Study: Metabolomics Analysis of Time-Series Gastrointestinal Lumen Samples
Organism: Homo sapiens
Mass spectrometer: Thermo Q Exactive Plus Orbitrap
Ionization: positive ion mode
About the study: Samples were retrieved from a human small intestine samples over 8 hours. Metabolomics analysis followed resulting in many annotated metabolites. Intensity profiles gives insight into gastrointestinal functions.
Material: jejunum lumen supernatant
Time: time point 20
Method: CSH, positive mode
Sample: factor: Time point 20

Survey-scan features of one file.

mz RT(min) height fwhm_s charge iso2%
530.8625 3.71 1.0e5 12 - -
160.0318 3.71 8.9e4 3 - -
312.3275 3.72 4.7e5 3 1 -
214.0300 3.72 4.0e5 7 - -
422.8835 3.73 8.9e4 3 - -
460.2712 3.73 1.2e5 5 - -
315.2114 3.73 1.1e5 7 - -
291.2444 3.73 1.1e5 6 - -
481.2863 3.74 1.9e5 2 - -
122.0969 3.74 1.1e5 5 - -
506.3416 3.74 1.0e5 2 - -
294.2440 3.74 1.0e5 8 - -
459.3041 3.75 4.5e5 3 1 -
439.4638 3.75 3.8e5 3 - -
489.3145 3.75 3.1e5 2 - -
576.4201 3.75 3.1e5 2 - -
590.4357 3.75 3.1e5 2 1 -
534.3726 3.75 2.6e5 2 - -
321.3165 3.75 2.4e5 2 - -
350.2555 3.75 2.4e5 7 - -
218.9207 3.75 2.0e5 46 - -
140.0687 3.75 1.9e5 2 - -
396.3958 3.75 1.6e5 2 - -
677.4628 3.75 1.5e5 2 - -
391.3159 3.75 1.4e5 7 - -
167.0348 3.75 1.3e5 2 - -
298.2753 3.75 1.2e5 7 - -
527.1903 3.75 1.2e5 2 - -
672.5074 3.75 1.2e5 2 - -
459.2021 3.75 9.7e4 3 - -
382.3805 3.76 3.3e5 3 1 -
236.1686 3.76 3.2e5 3 - -
439.3529 3.76 1.2e5 2 - -
411.4326 3.76 1.2e5 2 - -
359.3284 3.76 1.0e5 3 - -
425.4482 3.77 3.2e5 3 1 -
214.1095 3.77 3.0e5 7 - -
200.1928 3.77 1.9e5 15 - -
702.2167 3.77 1.7e5 2 1 -
301.1957 3.77 1.5e5 11 - -
